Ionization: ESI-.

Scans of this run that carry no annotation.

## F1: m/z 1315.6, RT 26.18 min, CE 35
strong (>30%): 1268.3
medium (5-30%): 1269.4

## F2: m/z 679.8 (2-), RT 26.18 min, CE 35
strong (>30%): 1268.2 656.6
medium (5-30%): 1314.1 1269.4
weak (<5%): 1315.0

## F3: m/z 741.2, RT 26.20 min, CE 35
strong (>30%): 609.1 591.0 300.9 300.0
medium (5-30%): 723.1 697.2 610.2 592.1 573.2 547.2 475.0 343.0 325.0 302.0 299.1 273.1 271.1 255.0

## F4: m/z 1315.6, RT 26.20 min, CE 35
strong (>30%): 1268.3
medium (5-30%): 1269.4

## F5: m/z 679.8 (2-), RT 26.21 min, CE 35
strong (>30%): 1268.3 656.6
medium (5-30%): 1314.0 1269.3

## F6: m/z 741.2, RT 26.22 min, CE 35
strong (>30%): 609.0 591.1 301.0 300.0
medium (5-30%): 724.2 723.2 610.0 592.2 547.1 475.0 343.0 325.0 302.0 299.2 271.0 255.0
weak (<5%): 476.2 229.0

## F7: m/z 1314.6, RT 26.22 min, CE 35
strong (>30%): 1268.3

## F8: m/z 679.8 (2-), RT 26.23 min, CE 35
strong (>30%): 1268.3 656.6
medium (5-30%): 1315.0 1314.0 1269.4 657.9
weak (<5%): 633.0

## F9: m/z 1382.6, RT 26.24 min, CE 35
strong (>30%): 1336.1
medium (5-30%): 1290.2
weak (<5%): 1268.4

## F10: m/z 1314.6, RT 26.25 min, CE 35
strong (>30%): 1268.4
medium (5-30%): 1267.8

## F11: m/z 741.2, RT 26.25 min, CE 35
strong (>30%): 609.1 591.0 301.0 300.0
medium (5-30%): 723.1 610.1 592.1 573.2 547.2 475.0 373.1 343.0 301.9 299.2 272.0 271.0 255.1
weak (<5%): 476.1

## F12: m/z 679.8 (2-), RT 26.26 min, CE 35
strong (>30%): 1268.2 656.6
medium (5-30%): 1315.0 1314.0 1269.2
